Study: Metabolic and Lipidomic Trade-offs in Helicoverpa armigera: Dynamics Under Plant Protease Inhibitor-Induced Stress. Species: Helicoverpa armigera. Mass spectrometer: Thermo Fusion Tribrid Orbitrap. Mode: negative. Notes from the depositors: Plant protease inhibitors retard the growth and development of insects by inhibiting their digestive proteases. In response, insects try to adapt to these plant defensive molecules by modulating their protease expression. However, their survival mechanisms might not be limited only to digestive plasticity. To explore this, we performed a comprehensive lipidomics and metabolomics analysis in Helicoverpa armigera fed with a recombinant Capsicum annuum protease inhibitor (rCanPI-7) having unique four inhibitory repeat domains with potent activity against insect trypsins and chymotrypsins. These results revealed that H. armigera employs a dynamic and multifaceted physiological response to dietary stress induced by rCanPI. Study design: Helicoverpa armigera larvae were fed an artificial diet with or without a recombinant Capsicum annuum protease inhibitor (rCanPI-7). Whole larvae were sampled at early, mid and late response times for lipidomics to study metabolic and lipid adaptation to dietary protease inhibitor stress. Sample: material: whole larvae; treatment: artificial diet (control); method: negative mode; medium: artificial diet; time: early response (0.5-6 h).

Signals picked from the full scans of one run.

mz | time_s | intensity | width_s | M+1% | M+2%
659.4814 | 643 | 2.5e4 | 9 | - | -
598.5068 | 643 | 1.7e4 | 16 | 49 | -
891.5465 | 643 | 1.5e4 | 12 | - | -
677.5252 | 643 | 1.4e4 | 16 | 63 | -
662.4784 | 643 | 1.2e4 | 12 | - | -
666.5526 | 643 | 8.3e3 | 16 | - | -
760.5146 | 645 | 6.7e4 | 21 | 52 | -
884.5189 | 645 | 6.5e4 | 21 | 52 | -
856.5331 | 645 | 6.0e4 | 14 | 47 | -
997.5256 | 645 | 4.0e4 | 16 | 58 | -
795.4875 | 645 | 3.5e4 | 9 | - | -
846.5525 | 645 | 3.1e4 | 18 | 34 | -
771.5682 | 645 | 2.8e4 | 25 | - | -
936.5211 | 645 | 2.1e4 | 21 | - | -
956.5172 | 645 | 1.9e4 | 23 | - | -
451.3407 | 645 | 1.8e4 | 11 | - | -
903.5254 | 645 | 1.7e4 | 20 | 56 | -
623.5270 | 645 | 1.4e4 | 27 | - | -
717.4711 | 645 | 1.3e4 | 16 | - | -
887.5196 | 645 | 1.3e4 | 20 | - | -
881.5275 | 645 | 1.2e4 | 14 | - | -
963.7153 | 645 | 9.0e3 | 16 | - | -
689.5249 | 647 | 7.7e4 | 12 | 43 | -
584.4907 | 647 | 3.9e4 | 16 | - | -
696.4985 | 647 | 3.6e4 | 14 | 42 | -
794.4969 | 647 | 3.4e4 | 12 | - | -
571.4696 | 647 | 2.2e4 | 14 | - | -
756.4811 | 647 | 2.1e4 | 12 | - | -
647.4889 | 647 | 2.0e4 | 14 | - | -
987.7161 | 647 | 1.9e4 | 23 | 62 | -
616.5166 | 647 | 1.8e4 | 11 | 43 | -
765.4720 | 647 | 1.6e4 | 18 | - | -
911.5680 | 647 | 1.5e4 | 23 | - | -
648.4909 | 647 | 1.4e4 | 12 | - | -
815.5101 | 647 | 1.3e4 | 16 | - | -
1065.5132 | 647 | 1.3e4 | 11 | - | -
989.7325 | 647 | 1.3e4 | 25 | 75 | -
924.5164 | 647 | 1.1e4 | 16 | 67 | -
361.1636 | 647 | 1.0e4 | 14 | - | -
316.9481 | 647 | 1.0e4 | 11 | - | -
919.5102 | 647 | 1.0e4 | 12 | - | -
920.5658 | 647 | 9.5e3 | 12 | - | -
659.4722 | 647 | 9.4e3 | 11 | - | -
735.5671 | 649 | 2.0e4 | 14 | - | -
589.4615 | 649 | 1.1e4 | 12 | - | -
849.5510 | 650 | 7.4e4 | 11 | - | -
544.4510 | 650 | 7.1e4 | 16 | 31 | 31
566.4793 | 650 | 6.7e4 | 14 | 34 | -
586.4613 | 650 | 6.4e4 | 12 | 33 | 27
872.5670 | 650 | 4.4e4 | 18 | 46 | 16
882.5495 | 650 | 3.7e4 | 12 | - | -
550.4846 | 650 | 3.3e4 | 14 | 33 | -
765.5790 | 650 | 3.2e4 | 16 | - | -
790.5001 | 650 | 2.4e4 | 14 | - | -
842.5562 | 650 | 2.3e4 | 18 | - | -
762.5756 | 650 | 2.1e4 | 14 | - | -
769.5126 | 650 | 1.8e4 | 16 | - | -
665.5496 | 650 | 1.6e4 | 23 | - | -
841.5226 | 650 | 1.3e4 | 9 | - | -
447.3851 | 650 | 9.9e3 | 16 | - | -
971.7210 | 650 | 8.7e3 | 18 | - | -
699.4887 | 652 | 3.8e4 | 21 | - | -
585.4912 | 652 | 3.4e4 | 14 | - | -
772.4681 | 654 | 5.8e4 | 11 | - | -
854.5187 | 654 | 4.2e4 | 14 | 57 | -
812.5453 | 654 | 4.0e4 | 25 | - | -
605.5166 | 654 | 3.6e4 | 23 | 49 | -
750.5278 | 654 | 3.5e4 | 19 | 67 | 85
691.5646 | 654 | 3.0e4 | 21 | 56 | -
774.5764 | 654 | 2.6e4 | 19 | - | -
919.4749 | 654 | 2.1e4 | 11 | - | -
615.4774 | 654 | 1.7e4 | 21 | - | -
563.4694 | 654 | 1.5e4 | 19 | - | -
771.5406 | 654 | 9.0e3 | 16 | - | -
582.5102 | 654 | 8.9e3 | 19 | - | -
785.5745 | 656 | 4.7e4 | 11 | - | -
777.5046 | 656 | 2.7e4 | 11 | 43 | -
491.3600 | 656 | 1.7e4 | 30 | - | -
961.6991 | 656 | 1.5e4 | 19 | - | -
784.5514 | 658 | 5.1e4 | 16 | 39 | -
621.3066 | 658 | 2.7e4 | 14 | - | -
714.4452 | 658 | 1.6e4 | 14 | - | -
875.5673 | 659 | 6.3e4 | 14 | 55 | -
737.5417 | 659 | 4.4e4 | 14 | - | -
714.5581 | 659 | 4.2e4 | 14 | - | -
749.5325 | 659 | 3.1e4 | 11 | - | -
944.4884 | 659 | 2.5e4 | 14 | - | -
742.4893 | 659 | 2.5e4 | 11 | - | -
473.2835 | 659 | 1.9e4 | 23 | - | -
840.5771 | 659 | 1.8e4 | 21 | 49 | -
339.2010 | 659 | 1.1e4 | 62 | - | -
857.5644 | 661 | 3.3e4 | 12 | - | -
824.4876 | 661 | 3.3e4 | 11 | - | -
844.5324 | 661 | 3.0e4 | 18 | - | -
854.5644 | 661 | 2.0e4 | 11 | - | -
870.4858 | 661 | 1.4e4 | 11 | - | -
884.5463 | 661 | 1.2e4 | 14 | - | -
553.4973 | 661 | 9.2e3 | 11 | - | -
847.5714 | 665 | 2.7e4 | 21 | 42 | -
557.4585 | 666 | 8.1e4 | 14 | 57 | -
788.5353 | 666 | 6.9e4 | 11 | - | -
397.3693 | 666 | 6.0e4 | 18 | 27 | -
751.5489 | 666 | 2.1e4 | 12 | - | -
200.8931 | 666 | 1.8e4 | 14 | - | -
639.4316 | 670 | 6.4e4 | 18 | 43 | -
828.5114 | 670 | 6.3e4 | 7 | 55 | -
802.5014 | 670 | 4.8e4 | 14 | - | -
207.1472 | 670 | 3.2e4 | 18 | - | -
200.6434 | 670 | 2.7e4 | 18 | - | -
710.5133 | 670 | 2.3e4 | 18 | 56 | -
1181.7057 | 670 | 2.0e4 | 52 | 102 | -
932.5578 | 670 | 1.9e4 | 25 | - | -
958.5380 | 670 | 1.7e4 | 21 | - | -
329.2342 | 670 | 8.4e3 | 11 | - | -
610.5065 | 672 | 8.2e4 | 16 | 33 | 8
203.8552 | 672 | 3.3e4 | 21 | - | -
753.5159 | 672 | 1.6e4 | 21 | - | -
203.9769 | 672 | 1.6e4 | 18 | - | -
203.9829 | 672 | 1.4e4 | 18 | - | -
758.5823 | 672 | 1.0e4 | 14 | - | -
570.4683 | 672 | 9.1e3 | 28 | - | -
770.5803 | 673 | 7.7e4 | 14 | 38 | -
207.1444 | 673 | 5.7e4 | 23 | - | -
623.4903 | 673 | 3.2e4 | 21 | 41 | -
873.5559 | 673 | 2.8e4 | 25 | - | -
207.3940 | 673 | 2.4e4 | 25 | - | -
912.5388 | 673 | 2.3e4 | 21 | 33 | -
717.5789 | 673 | 2.2e4 | 14 | - | -
200.8902 | 673 | 2.0e4 | 18 | - | -
835.6879 | 673 | 2.0e4 | 14 | - | -
799.5638 | 673 | 1.9e4 | 11 | - | -
552.5014 | 673 | 1.5e4 | 11 | - | -
942.5580 | 673 | 1.4e4 | 18 | - | -
934.6514 | 675 | 1.8e4 | 14 | 87 | -
603.5002 | 675 | 1.4e4 | 39 | 44 | -
861.5272 | 675 | 1.3e4 | 28 | - | -
835.7146 | 675 | 1.3e4 | 14 | 62 | -
750.5868 | 677 | 7.3e4 | 18 | 28 | -
207.3970 | 677 | 1.6e4 | 21 | - | -
606.5111 | 677 | 1.5e4 | 28 | 28 | -
642.5337 | 677 | 1.3e4 | 18 | - | -
296.2318 | 677 | 9.9e3 | 21 | - | -
889.5834 | 679 | 7.2e4 | 21 | 58 | 15
796.5140 | 679 | 6.2e4 | 19 | 48 | -
852.5781 | 679 | 5.0e4 | 18 | - | -
207.2706 | 679 | 2.3e4 | 18 | - | -
830.5315 | 679 | 2.1e4 | 18 | - | -
822.5555 | 679 | 1.3e4 | 25 | - | -
845.5683 | 680 | 3.3e4 | 28 | 56 | -
676.5509 | 680 | 1.8e4 | 14 | - | -
736.5301 | 680 | 1.3e4 | 14 | - | -
800.5927 | 682 | 7.3e4 | 14 | 44 | -
886.5366 | 682 | 4.8e4 | 19 | 50 | 38
1032.5402 | 682 | 4.1e4 | 18 | 47 | -
690.5091 | 682 | 3.6e4 | 14 | - | -
931.5531 | 682 | 3.5e4 | 32 | - | -
775.5496 | 682 | 2.6e4 | 16 | - | -
874.5812 | 682 | 2.4e4 | 18 | - | -
860.5214 | 682 | 2.2e4 | 21 | - | -
1006.5245 | 682 | 1.8e4 | 18 | - | -
856.5765 | 682 | 1.6e4 | 18 | - | -
764.5477 | 682 | 1.5e4 | 14 | - | -
767.4855 | 682 | 1.2e4 | 18 | - | -
954.5248 | 682 | 1.1e4 | 14 | - | -
973.7398 | 682 | 9.8e3 | 21 | 77 | -
570.5118 | 686 | 6.9e4 | 12 | 34 | -
581.5163 | 686 | 5.2e4 | 19 | - | -
700.5314 | 686 | 4.8e4 | 11 | - | -
675.5473 | 686 | 4.6e4 | 12 | - | -
705.5578 | 686 | 4.0e4 | 14 | 39 | -
922.5800 | 686 | 3.3e4 | 18 | 55 | -
858.5476 | 686 | 2.2e4 | 14 | - | -
844.5681 | 686 | 1.6e4 | 14 | - | -
821.5559 | 686 | 1.5e4 | 14 | - | -
856.5368 | 686 | 1.4e4 | 27 | - | -
822.5299 | 686 | 1.2e4 | 32 | - | -
971.7227 | 686 | 1.1e4 | 28 | - | -
851.5671 | 686 | 9.8e3 | 21 | - | -
859.5809 | 689 | 6.9e4 | 16 | 55 | -
783.5595 | 689 | 5.6e4 | 14 | 55 | 21
659.4394 | 689 | 3.0e4 | 11 | 45 | -
877.5848 | 689 | 2.2e4 | 14 | - | -
840.5789 | 689 | 1.5e4 | 25 | - | -
781.5658 | 689 | 1.3e4 | 14 | - | -
602.4944 | 689 | 1.2e4 | 18 | - | -
614.4935 | 691 | 7.4e4 | 12 | 34 | 20
790.6054 | 691 | 7.0e4 | 18 | - | -
756.5350 | 691 | 6.2e4 | 18 | - | -
578.5167 | 691 | 4.1e4 | 14 | 30 | -
411.3850 | 691 | 4.1e4 | 24 | 27 | -
860.5042 | 691 | 3.6e4 | 18 | 35 | -
692.5096 | 691 | 2.3e4 | 14 | 40 | -
818.5320 | 691 | 2.3e4 | 14 | - | -
699.5471 | 693 | 4.0e4 | 18 | 42 | -
730.5598 | 693 | 3.3e4 | 18 | 32 | -
871.5807 | 693 | 1.5e4 | 20 | - | -
774.5437 | 693 | 1.5e4 | 21 | - | -
644.5492 | 693 | 9.4e3 | 18 | - | -
641.5119 | 693 | 9.0e3 | 14 | - | -
742.4926 | 696 | 5.0e4 | 20 | 49 | -
763.5530 | 696 | 3.4e4 | 18 | - | -
748.5901 | 696 | 1.5e4 | 13 | - | -
765.5493 | 696 | 1.2e4 | 31 | - | -
717.5547 | 698 | 6.0e4 | 15 | 46 | -
533.4587 | 698 | 3.5e4 | 15 | 43 | -
826.5038 | 698 | 2.5e4 | 17 | 42 | -
661.5056 | 698 | 2.5e4 | 15 | - | -
743.5024 | 700 | 8.0e4 | 18 | 25 | -
795.5362 | 700 | 6.8e4 | 15 | - | -
885.5685 | 700 | 5.7e4 | 20 | 34 | -
802.6063 | 700 | 5.2e4 | 11 | - | -
815.5659 | 700 | 3.2e4 | 20 | - | -
862.5192 | 700 | 3.2e4 | 13 | - | -
607.5320 | 700 | 2.8e4 | 22 | - | -
882.5925 | 700 | 2.2e4 | 13 | 69 | -
736.5729 | 700 | 2.1e4 | 17 | - | -
946.5026 | 703 | 7.3e4 | 15 | 47 | -
800.5012 | 703 | 6.0e4 | 17 | 58 | -
667.4628 | 703 | 4.6e4 | 8 | 38 | -
574.4984 | 703 | 3.7e4 | 8 | - | -
909.5566 | 703 | 3.5e4 | 24 | 49 | -
952.5522 | 703 | 2.4e4 | 11 | 42 | -
774.6077 | 703 | 2.4e4 | 8 | - | -
868.4885 | 703 | 2.2e4 | 17 | - | -
605.4799 | 703 | 2.2e4 | 15 | - | -
812.5797 | 703 | 2.2e4 | 20 | - | -
827.5912 | 703 | 2.1e4 | 10 | - | -
1014.4914 | 703 | 1.9e4 | 13 | - | -
872.5005 | 703 | 1.5e4 | 20 | - | -
764.5598 | 703 | 1.4e4 | 20 | - | -
865.5816 | 703 | 1.3e4 | 13 | - | -
714.5457 | 704 | 3.1e4 | 13 | - | -
891.5975 | 704 | 2.3e4 | 17 | 56 | -
904.5298 | 704 | 1.8e4 | 13 | - | -
894.4896 | 704 | 1.3e4 | 20 | - | -
814.5385 | 704 | 1.2e4 | 13 | - | -
798.5292 | 706 | 3.1e4 | 13 | 56 | -
691.3025 | 706 | 2.9e4 | 15 | 51 | -
858.5874 | 706 | 1.5e4 | 45 | - | -
794.5735 | 706 | 1.5e4 | 13 | 78 | -
888.5350 | 706 | 9.0e3 | 10 | - | -
713.5620 | 708 | 7.6e4 | 17 | 45 | -
763.5991 | 708 | 6.0e4 | 15 | 46 | -
614.5377 | 708 | 4.4e4 | 17 | 42 | -
846.5484 | 708 | 3.5e4 | 17 | - | -
805.5364 | 708 | 3.4e4 | 31 | - | -
1008.5400 | 708 | 3.1e4 | 12 | - | -
862.5353 | 708 | 2.8e4 | 7 | 52 | -
1159.7214 | 708 | 2.4e4 | 17 | 47 | -
786.6114 | 708 | 2.4e4 | 11 | - | -
201.1442 | 708 | 2.2e4 | 12 | - | -
799.6179 | 708 | 2.1e4 | 11 | - | -
670.5645 | 708 | 1.7e4 | 12 | - | -
628.5092 | 708 | 1.2e4 | 11 | - | -
797.8431 | 708 | 9.1e3 | 14 | - | -
701.5146 | 709 | 2.8e4 | 21 | 52 | -
768.5213 | 709 | 1.1e4 | 12 | - | -
605.5170 | 709 | 1.0e4 | 27 | - | -
592.5323 | 709 | 1.0e4 | 14 | - | -
201.3943 | 709 | 9.9e3 | 14 | - | -
934.5354 | 709 | 8.6e3 | 11 | - | -
885.5970 | 711 | 5.6e4 | 25 | 40 | -
580.5319 | 711 | 3.7e4 | 14 | - | -
873.5955 | 711 | 2.9e4 | 24 | - | -
616.5090 | 711 | 2.8e4 | 13 | 49 | -
201.1469 | 711 | 1.6e4 | 14 | - | -
706.5252 | 711 | 1.5e4 | 11 | - | -
824.5459 | 713 | 4.3e4 | 19 | 45 | -
598.4981 | 713 | 2.6e4 | 19 | - | -
694.5261 | 713 | 2.4e4 | 11 | - | -
833.5544 | 713 | 2.3e4 | 11 | 58 | -
980.5645 | 713 | 1.2e4 | 11 | - | -
884.6094 | 715 | 1.1e4 | 14 | - | -
298.2472 | 715 | 9.4e3 | 14 | - | -
953.5838 | 715 | 9.3e3 | 11 | - | -
862.5200 | 717 | 7.9e4 | 23 | 50 | -
702.5461 | 717 | 6.6e4 | 14 | 45 | -
754.5676 | 717 | 6.6e4 | 5 | - | -
828.6250 | 717 | 6.5e4 | 9 | 42 | -
860.6490 | 717 | 2.1e4 | 18 | - | -
830.6699 | 717 | 1.7e4 | 14 | - | -
200.5989 | 717 | 1.1e4 | 14 | - | -
204.3591 | 717 | 9.3e3 | 14 | - | -
840.6125 | 718 | 1.3e4 | 14 | - | -
207.9011 | 718 | 1.0e4 | 14 | - | -
726.5137 | 720 | 7.0e4 | 18 | 42 | -
207.6484 | 720 | 3.5e4 | 28 | - | -
847.5830 | 720 | 3.3e4 | 29 | - | -
347.1723 | 720 | 1.8e4 | 14 | - | -
207.7747 | 720 | 1.3e4 | 14 | - | -
207.6514 | 720 | 1.2e4 | 31 | - | -
831.5480 | 724 | 6.8e4 | 24 | 28 | -
561.4909 | 724 | 5.2e4 | 21 | 39 | -
831.5347 | 724 | 2.8e4 | 21 | - | -
718.5446 | 724 | 2.7e4 | 16 | - | -
607.4973 | 724 | 1.6e4 | 17 | 39 | -
535.4750 | 724 | 1.6e4 | 14 | - | -
703.5803 | 724 | 1.6e4 | 14 | - | -
207.8981 | 724 | 1.5e4 | 28 | - | -
637.5073 | 724 | 1.3e4 | 14 | - | -
898.5296 | 724 | 1.2e4 | 17 | - | -
837.7542 | 724 | 1.2e4 | 21 | - | -
880.5319 | 727 | 6.7e4 | 19 | 53 | 12
800.6285 | 727 | 6.1e4 | 19 | 43 | -
924.5968 | 727 | 5.3e4 | 35 | - | -
901.5904 | 727 | 4.9e4 | 26 | 16 | -
888.5539 | 727 | 4.8e4 | 38 | - | -
467.4119 | 727 | 3.7e4 | 14 | - | -
663.5227 | 727 | 3.4e4 | 14 | 43 | -
606.5490 | 727 | 3.2e4 | 15 | 45 | -
802.5183 | 727 | 1.8e4 | 26 | 60 | -
582.5474 | 727 | 1.6e4 | 17 | - | -
914.5566 | 727 | 1.5e4 | 28 | - | -
696.5411 | 727 | 1.4e4 | 14 | - | -
830.6824 | 727 | 1.3e4 | 28 | - | -
733.5895 | 727 | 1.2e4 | 14 | - | -
687.4717 | 727 | 1.1e4 | 21 | - | -
820.5496 | 731 | 7.5e4 | 14 | - | -
602.5111 | 731 | 7.0e4 | 15 | 45 | -
807.6259 | 731 | 6.5e4 | 14 | 46 | -
714.5473 | 731 | 3.4e4 | 21 | 57 | -
684.5805 | 731 | 2.5e4 | 19 | 45 | -
778.5773 | 731 | 1.9e4 | 12 | - | -
672.5811 | 731 | 1.7e4 | 17 | - | -
618.5247 | 731 | 1.7e4 | 19 | - | -
848.5873 | 731 | 1.4e4 | 33 | - | -
708.5438 | 731 | 1.3e4 | 14 | - | -
745.5864 | 731 | 1.1e4 | 17 | - | -
784.5656 | 732 | 2.4e4 | 10 | - | -
253.1451 | 732 | 2.2e4 | 10 | - | -
1188.7540 | 734 | 6.0e4 | 22 | - | -
678.5311 | 734 | 5.7e4 | 12 | 37 | -
1035.5593 | 734 | 4.2e4 | 30 | - | -
906.5472 | 734 | 3.8e4 | 15 | 42 | -
642.5254 | 734 | 3.6e4 | 17 | 42 | 26
720.5426 | 734 | 3.1e4 | 21 | 56 | -
956.5411 | 734 | 2.9e4 | 35 | - | -
889.5577 | 734 | 2.8e4 | 44 | - | -
1161.7374 | 734 | 2.5e4 | 22 | 77 | -
844.6424 | 734 | 2.5e4 | 12 | - | -
783.5651 | 734 | 2.4e4 | 21 | - | -
630.5253 | 734 | 2.2e4 | 15 | - | -
716.5621 | 734 | 1.6e4 | 12 | - | -
695.4945 | 734 | 1.5e4 | 14 | - | -
704.5515 | 734 | 1.4e4 | 35 | - | -
649.5544 | 734 | 1.4e4 | 14 | - | -
949.5202 | 734 | 1.2e4 | 33 | - | -
627.5316 | 736 | 4.8e4 | 19 | 37 | -
910.6254 | 736 | 2.6e4 | 14 | - | -
808.5484 | 737 | 6.5e4 | 17 | 48 | -
792.5768 | 737 | 3.2e4 | 21 | - | -
802.6416 | 737 | 2.4e4 | 14 | - | -
979.5606 | 737 | 2.3e4 | 26 | 39 | -
724.5205 | 737 | 1.9e4 | 12 | - | -
858.7219 | 737 | 1.8e4 | 19 | 57 | -
930.5074 | 737 | 1.8e4 | 45 | 65 | -
882.6235 | 737 | 1.5e4 | 17 | - | -
974.5341 | 737 | 1.5e4 | 15 | - | -
809.5957 | 737 | 1.5e4 | 19 | 47 | -
1024.5296 | 737 | 1.4e4 | 24 | - | -
851.6211 | 737 | 1.3e4 | 12 | - | -
692.4507 | 737 | 1.2e4 | 15 | - | -
565.5413 | 737 | 1.1e4 | 14 | - | -
875.6115 | 737 | 9.9e3 | 14 | - | -
820.6009 | 739 | 7.3e4 | 19 | 20 | -
942.5584 | 739 | 1.2e4 | 17 | - | -
760.5786 | 741 | 2.7e4 | 16 | - | -
632.5405 | 741 | 2.5e4 | 17 | - | -
1103.5470 | 741 | 2.0e4 | 28 | - | -
718.5971 | 741 | 1.8e4 | 16 | - | -
973.7374 | 741 | 1.3e4 | 31 | - | -
895.5530 | 741 | 1.2e4 | 40 | - | -
946.5036 | 741 | 9.3e3 | 26 | - | -
877.5843 | 741 | 9.2e3 | 12 | - | -
793.5816 | 742 | 1.8e4 | 24 | - | -
690.5635 | 742 | 1.2e4 | 12 | - | -
602.5300 | 744 | 6.8e4 | 12 | 42 | 28
688.5667 | 744 | 4.8e4 | 12 | - | -
955.6000 | 744 | 3.6e4 | 19 | 51 | -
766.5832 | 744 | 2.7e4 | 12 | 61 | -
804.6213 | 744 | 2.3e4 | 22 | - | -
652.5879 | 744 | 2.1e4 | 12 | 40 | -
1170.5308 | 744 | 2.0e4 | 26 | - | -
954.5678 | 744 | 1.9e4 | 17 | 59 | -
680.5468 | 744 | 1.8e4 | 14 | - | -
1023.5873 | 744 | 1.6e4 | 23 | - | -
957.5440 | 744 | 1.5e4 | 26 | - | -
967.6004 | 744 | 1.5e4 | 11 | - | -
993.5779 | 744 | 1.3e4 | 23 | - | -
956.7289 | 744 | 1.1e4 | 30 | - | -
1047.5496 | 744 | 1.0e4 | 14 | - | -
886.5801 | 746 | 7.9e4 | 17 | 50 | -
722.5573 | 746 | 6.3e4 | 12 | 49 | -
614.5293 | 746 | 5.7e4 | 12 | 38 | 26
899.6113 | 746 | 5.3e4 | 16 | 50 | -
608.5638 | 746 | 5.3e4 | 11 | - | -
858.6061 | 746 | 4.9e4 | 14 | 31 | -
1000.7391 | 746 | 4.8e4 | 16 | 65 | -
932.5239 | 746 | 4.6e4 | 12 | 51 | -
937.5891 | 746 | 4.3e4 | 18 | 46 | -
